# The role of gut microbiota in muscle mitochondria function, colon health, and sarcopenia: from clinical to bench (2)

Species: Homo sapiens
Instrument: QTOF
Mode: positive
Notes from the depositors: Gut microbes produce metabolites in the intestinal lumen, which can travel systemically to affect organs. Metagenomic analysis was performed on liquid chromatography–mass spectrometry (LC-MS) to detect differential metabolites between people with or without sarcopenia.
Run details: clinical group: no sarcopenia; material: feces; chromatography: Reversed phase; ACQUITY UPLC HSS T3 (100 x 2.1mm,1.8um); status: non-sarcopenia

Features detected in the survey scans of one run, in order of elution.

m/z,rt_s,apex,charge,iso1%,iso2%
284.197,133,9.2e2,-,-,-
185.080,133,7.0e2,-,-,-
186.035,133,2.4e2,-,-,-
68.995,133,7.3e2,-,-,-
241.048,133,4.7e2,-,-,-
274.176,133,4.0e2,-,-,-
289.123,133,3.8e2,-,-,-
391.156,133,3.0e2,-,-,-
255.134,134,1.1e3,-,-,-
295.165,134,9.8e2,-,-,-
254.151,134,9.7e2,-,-,-
194.038,134,5.1e2,-,-,-
175.122,134,4.9e2,-,-,-
141.005,134,3.3e2,-,-,-
78.024,134,3.1e2,-,-,-
213.113,134,2.4e2,-,-,-
409.146,134,1.2e3,-,-,-
181.085,134,3.5e2,-,-,-
346.197,135,6.7e2,-,-,-
302.208,135,4.2e2,-,-,-
71.953,135,3.6e2,-,-,-
313.132,135,3.1e2,-,-,-
222.084,135,8.7e2,-,-,-
126.092,135,7.8e2,-,-,-
69.516,135,3.5e2,-,-,-
91.015,135,3.5e2,-,-,-
376.171,135,2.9e2,-,-,-
282.119,136,7.8e2,-,-,-
207.111,136,5.5e2,-,-,-
261.131,136,3.8e2,-,-,-
101.008,136,3.2e2,-,-,-
251.137,137,7.9e2,-,-,-
263.142,137,6.5e2,-,-,-
435.171,137,4.0e2,-,-,-
362.191,137,3.8e2,-,-,-
334.197,137,2.9e2,-,-,-
128.107,137,7.0e2,-,-,-
336.192,137,3.7e2,-,-,-
368.156,137,2.7e2,-,-,-
332.182,138,4.4e2,-,-,-
159.992,138,4.4e2,-,-,-
262.981,138,3.1e2,-,-,-
253.128,138,5.7e2,-,-,-
216.102,138,3.1e2,-,-,-
318.166,139,4.6e2,-,-,-
337.197,139,4.2e2,-,-,-
192.068,139,3.8e2,-,-,-
158.938,139,2.8e2,-,-,-
203.138,140,4.3e2,-,-,-
430.227,140,4.1e2,-,-,-
314.091,140,4.1e2,-,-,-
223.144,140,4.0e2,-,-,-
56.966,140,2.7e2,-,-,-
421.167,140,1.3e3,-,-,-
266.125,141,1.2e3,-,-,-
267.170,141,1.0e3,-,-,-
150.083,141,6.6e2,-,-,-
163.116,141,3.3e2,-,-,-
295.165,141,1.2e3,-,-,-
209.123,141,5.4e2,-,-,-
451.176,141,4.5e2,-,-,-
304.175,141,3.5e2,-,-,-
151.093,141,3.3e2,-,-,-
181.086,141,3.2e2,-,-,-
217.103,141,2.9e2,-,-,-
191.089,142,1.1e3,-,-,-
390.186,142,6.8e2,-,-,-
230.042,142,4.2e2,-,-,-
232.111,142,3.3e2,-,-,-
234.116,142,4.1e2,-,-,-
311.139,142,3.8e2,-,-,-
144.080,143,7.9e2,-,-,-
133.086,143,6.1e2,-,-,-
227.080,143,4.8e2,-,-,-
177.138,143,4.8e2,-,-,-
130.065,143,9.4e2,-,-,-
159.091,143,8.3e2,-,-,-
89.060,143,7.0e2,-,-,-
143.073,143,3.9e2,-,-,-
158.084,143,3.3e2,-,-,-
132.081,144,6.3e2,-,-,-
449.231,144,4.4e2,-,-,-
253.153,144,8.9e2,-,-,-
175.029,144,7.7e2,-,-,-
333.151,144,5.7e2,-,-,-
56.966,144,3.1e2,-,-,-
321.166,144,2.9e2,-,-,-
122.071,144,2.6e2,-,-,-
138.091,145,4.2e2,-,-,-
222.087,145,9.3e2,-,-,-
276.134,145,3.3e2,-,-,-
323.170,145,3.0e2,-,-,-
507.189,146,1.1e3,1,26,-
263.141,146,7.7e2,-,-,-
275.106,146,6.8e2,-,-,-
119.073,146,6.5e2,-,-,-
118.066,146,5.5e2,-,-,-
391.152,146,3.9e2,-,-,-
252.159,146,4.4e2,-,-,-
91.055,146,4.3e2,-,-,-
70.993,146,2.9e2,-,-,-
435.183,147,6.5e2,-,-,-
347.125,147,4.6e2,-,-,-
195.080,147,3.4e2,-,-,-
94.041,147,2.5e2,-,-,-
213.043,147,4.1e2,-,-,-
237.159,148,9.2e2,-,-,-
309.036,148,5.1e2,-,-,-
269.099,148,3.6e2,-,-,-
137.060,148,3.3e2,-,-,-
249.123,148,8.0e2,-,-,-
182.082,148,4.0e2,-,-,-
268.166,149,1.0e3,-,-,-
113.030,149,9.4e2,-,-,-
231.120,149,4.6e2,-,-,-
187.087,149,3.4e2,-,-,-
199.095,149,4.8e2,-,-,-
229.065,150,5.2e2,-,-,-
136.075,150,4.8e2,-,-,-
383.159,150,4.8e2,-,-,-
466.160,150,5.5e2,-,-,-
122.964,150,4.5e2,-,-,-
289.939,150,4.2e2,-,-,-
123.080,150,3.1e2,-,-,-
463.163,151,1.2e3,1,34,-
236.140,151,1.2e3,-,-,-
270.113,151,4.3e2,-,-,-
331.949,151,3.0e2,-,-,-
126.999,151,2.9e2,-,-,-
142.976,152,1.2e3,-,-,-
326.117,152,9.2e2,-,-,-
183.101,152,7.2e2,-,-,-
181.086,152,4.5e2,-,-,-
160.134,153,4.3e2,-,-,-
71.049,153,3.7e2,-,-,-
481.164,153,8.2e2,-,-,-
97.065,153,5.0e2,-,-,-
287.136,153,3.7e2,-,-,-
223.096,153,2.8e2,-,-,-
153.091,154,1.2e3,-,-,-
465.193,154,1.0e3,-,-,-
262.987,154,6.5e2,-,-,-
314.207,154,5.8e2,-,-,-
249.159,154,5.5e2,-,-,-
197.080,154,5.3e2,-,-,-
190.049,154,5.1e2,-,-,-
103.055,154,3.9e2,-,-,-
455.213,154,2.8e2,-,-,-
211.095,154,1.1e3,-,-,-
253.105,154,8.4e2,-,-,-
267.133,154,8.2e2,-,-,-
151.075,154,7.8e2,-,-,-
241.105,154,3.6e2,-,-,-
330.202,154,3.5e2,-,-,-
149.060,155,9.6e2,-,-,-
249.074,155,7.7e2,-,-,-
123.044,155,7.5e2,-,-,-
247.027,155,6.5e2,-,-,-
239.089,155,5.7e2,-,-,-
191.070,155,5.5e2,-,-,-
115.013,155,5.2e2,-,-,-
139.075,155,4.7e2,-,-,-
375.202,155,6.8e2,-,-,-
316.223,155,6.7e2,-,-,-
213.112,155,6.2e2,-,-,-
251.089,155,6.0e2,-,-,-
227.091,155,5.4e2,-,-,-
328.033,155,5.1e2,-,-,-
325.059,155,4.9e2,-,-,-
163.075,155,4.7e2,-,-,-
255.122,155,4.3e2,-,-,-
359.228,155,3.3e2,-,-,-
229.154,155,2.8e2,-,-,-
281.149,156,8.7e2,-,-,-
430.228,156,7.2e2,-,-,-
114.091,156,3.7e2,-,-,-
93.070,156,3.2e2,-,-,-
251.020,156,2.6e2,-,-,-
295.116,156,7.5e2,-,-,-
193.085,156,5.6e2,-,-,-
207.149,157,9.8e2,-,-,-
267.168,157,8.9e2,-,-,-
314.181,157,8.8e2,-,-,-
297.154,157,5.7e2,-,-,-
158.118,157,4.5e2,-,-,-
153.980,157,3.0e2,-,-,-
214.108,158,8.3e2,-,-,-
195.101,158,6.8e2,-,-,-
474.253,158,3.6e2,-,-,-
347.134,158,6.6e2,-,-,-
172.097,158,5.2e2,-,-,-
81.034,158,5.1e2,-,-,-
265.068,158,6.6e2,-,-,-
196.097,158,3.3e2,-,-,-
382.244,158,2.9e2,-,-,-
336.228,159,7.8e2,-,-,-
358.197,159,3.7e2,-,-,-
319.150,160,9.8e2,-,-,-
282.149,160,6.3e2,-,-,-
256.116,160,6.2e2,-,-,-
89.060,160,5.8e2,-,-,-
234.133,160,1.1e3,-,-,-
252.159,160,9.4e2,-,-,-
136.922,160,3.1e2,-,-,-
316.176,161,3.8e2,-,-,-
155.107,161,3.4e2,-,-,-
169.086,161,8.8e2,-,-,-
482.258,161,8.4e2,-,-,-
207.101,161,5.2e2,-,-,-
137.060,161,4.2e2,-,-,-
136.076,161,4.0e2,-,-,-
356.191,161,3.6e2,-,-,-
71.953,161,3.3e2,-,-,-
265.108,162,5.3e2,-,-,-
262.982,162,3.6e2,-,-,-
122.071,162,2.7e2,-,-,-
329.149,162,4.5e2,-,-,-
79.055,162,3.2e2,-,-,-
74.932,162,2.6e2,-,-,-
197.118,163,6.7e2,-,-,-
359.229,163,5.1e2,-,-,-
223.141,163,4.6e2,-,-,-
433.154,163,3.7e2,-,-,-
295.116,163,3.6e2,-,-,-
302.206,163,3.3e2,-,-,-
85.029,163,3.2e2,-,-,-
297.144,163,8.2e2,-,-,-
405.162,163,4.5e2,-,-,-
325.155,163,3.8e2,-,-,-
197.080,163,2.8e2,-,-,-
318.202,164,5.9e2,-,-,-
235.096,164,3.1e2,-,-,-
165.091,164,2.9e2,-,-,-
146.060,164,1.1e3,-,-,-
449.198,164,1.0e3,-,-,-
328.154,164,4.3e2,-,-,-
223.095,164,2.3e2,-,-,-
120.081,165,1.0e3,-,-,-
289.939,165,3.2e2,-,-,-
123.044,165,6.8e2,-,-,-
180.101,165,5.2e2,-,-,-
267.120,165,3.3e2,-,-,-
210.112,166,5.4e2,-,-,-
222.076,166,3.9e2,-,-,-
331.128,166,3.7e2,-,-,-
329.110,167,8.1e2,-,-,-
301.138,167,3.8e2,-,-,-
115.054,167,9.3e2,-,-,-
132.081,167,8.7e2,-,-,-
391.222,167,5.0e2,-,-,-
489.179,167,4.8e2,-,-,-
332.217,167,4.2e2,-,-,-
77.039,167,3.5e2,-,-,-
130.065,167,2.9e2,-,-,-
345.213,168,1.1e3,-,-,-
389.206,168,4.5e2,-,-,-
118.066,168,3.7e2,-,-,-
405.238,168,2.8e2,-,-,-
117.057,168,1.1e3,-,-,-
126.022,168,3.6e2,-,-,-
136.062,169,1.2e3,-,-,-
310.147,169,8.9e2,-,-,-
91.055,169,6.9e2,-,-,-
94.041,169,4.3e2,-,-,-
196.097,169,1.2e3,-,-,-
488.270,169,7.8e2,-,-,-
104.993,169,5.9e2,-,-,-
430.227,170,6.3e2,-,-,-
267.168,171,1.0e3,-,-,-
237.111,171,4.5e2,-,-,-
363.162,171,8.1e2,-,-,-
358.206,171,7.8e2,-,-,-
302.207,171,7.7e2,-,-,-
288.191,171,4.1e2,-,-,-
174.963,171,2.9e2,-,-,-
540.779,172,1.0e3,2,72,-
318.191,172,9.5e2,-,-,-
360.855,172,3.7e2,-,-,-
464.273,173,5.9e2,2,59,-
71.953,173,3.1e2,-,-,-
475.263,174,5.4e2,-,-,-
303.134,174,6.5e2,-,-,-
183.107,174,4.0e2,-,-,-
405.172,174,3.2e2,-,-,-
160.076,175,1.0e3,-,-,-
331.164,175,1.1e3,-,-,-
191.154,175,4.8e2,-,-,-
130.065,175,3.5e2,-,-,-
155.070,176,8.7e2,-,-,-
84.045,176,5.7e2,-,-,-
217.099,176,3.7e2,-,-,-
474.253,176,3.6e2,-,-,-
239.129,176,3.5e2,-,-,-
430.226,176,5.1e2,-,-,-
272.937,176,3.5e2,-,-,-
246.008,177,7.8e2,-,-,-
251.094,177,6.0e2,-,-,-
231.170,177,2.8e2,-,-,-
465.262,177,1.1e3,-,-,-
190.050,177,1.1e3,-,-,-
243.121,177,5.7e2,-,-,-
377.255,177,5.4e2,-,-,-
114.503,177,4.8e2,-,-,-
296.160,178,5.6e2,-,-,-
582.349,178,4.6e2,-,-,-
289.940,178,2.4e2,-,-,-
329.150,178,3.6e2,-,-,-
215.083,178,3.2e2,-,-,-
169.049,179,6.8e2,-,-,-
359.229,179,4.4e2,-,-,-
158.979,179,4.3e2,-,-,-
273.090,179,3.0e2,-,-,-
109.065,179,5.1e2,-,-,-
85.065,179,4.2e2,-,-,-
196.096,179,3.9e2,-,-,-
93.070,179,3.7e2,-,-,-
126.022,179,3.0e2,-,-,-
340.211,180,5.6e2,-,-,-
316.185,180,3.2e2,-,-,-
84.081,180,2.8e2,-,-,-
235.095,180,3.4e2,-,-,-
330.191,181,1.2e3,-,-,-
312.159,181,4.8e2,-,-,-
251.090,181,3.7e2,-,-,-
105.070,181,3.5e2,-,-,-
304.166,181,8.2e2,-,-,-
95.086,182,8.8e2,-,-,-
283.065,182,4.6e2,-,-,-
239.127,182,3.2e2,-,-,-
241.105,182,2.7e2,-,-,-
229.073,182,8.9e2,-,-,-
264.070,182,5.5e2,-,-,-
283.114,182,5.3e2,-,-,-
217.154,182,3.7e2,-,-,-
299.197,182,3.7e2,-,-,-
130.050,183,7.0e2,-,-,-
207.079,183,6.8e2,-,-,-
336.191,183,3.9e2,-,-,-
430.228,183,3.6e2,-,-,-
402.233,183,5.5e2,-,-,-
504.291,183,4.7e2,-,-,-
346.196,183,3.9e2,-,-,-
111.081,183,3.8e2,-,-,-
407.189,184,5.6e2,-,-,-
523.235,184,5.4e2,-,-,-
71.049,184,3.3e2,-,-,-
291.086,184,1.2e3,-,-,-
231.112,184,8.3e2,-,-,-
247.165,184,4.3e2,-,-,-
158.097,184,3.5e2,-,-,-
127.006,185,5.2e2,-,-,-
95.049,185,7.5e2,-,-,-
213.112,185,6.5e2,-,-,-
253.143,185,4.5e2,-,-,-
297.131,185,4.3e2,-,-,-
139.039,185,3.4e2,-,-,-
120.081,186,1.1e3,-,-,-
260.185,186,9.4e2,-,-,-
611.250,186,6.7e2,-,-,-
81.070,186,6.3e2,-,-,-
295.078,186,5.6e2,-,-,-
169.122,186,4.8e2,-,-,-
130.065,186,4.0e2,-,-,-
93.070,186,4.0e2,-,-,-
123.081,186,3.7e2,-,-,-
275.139,186,3.1e2,-,-,-
267.120,186,1.3e3,-,-,-
344.186,186,1.2e3,-,-,-
207.101,186,1.1e3,-,-,-
180.102,186,1.1e3,-,-,-
265.105,186,1.1e3,-,-,-
232.028,186,1.1e3,-,-,-
183.102,186,1.0e3,-,-,-
221.997,186,6.8e2,-,-,-
258.134,186,6.7e2,-,-,-
269.137,186,5.9e2,-,-,-
111.044,186,5.2e2,-,-,-
251.127,186,4.9e2,-,-,-
309.131,186,4.4e2,-,-,-
77.039,186,4.3e2,-,-,-
137.096,186,4.1e2,-,-,-
241.105,186,2.8e2,-,-,-
251.023,187,1.2e3,-,-,-
223.094,187,8.9e2,-,-,-
191.002,187,8.8e2,-,-,-
507.203,187,7.5e2,-,-,-
107.049,187,6.8e2,-,-,-
226.110,187,4.4e2,-,-,-
276.158,187,4.3e2,-,-,-
139.075,187,4.2e2,-,-,-
269.099,187,3.7e2,-,-,-
271.115,187,3.6e2,-,-,-
239.089,187,3.5e2,-,-,-
85.029,187,2.9e2,-,-,-
488.269,187,2.7e2,-,-,-
330.239,187,8.4e2,-,-,-
197.018,187,5.5e2,-,-,-
238.144,187,4.9e2,-,-,-
199.096,187,3.8e2,-,-,-
323.086,187,3.4e2,-,-,-
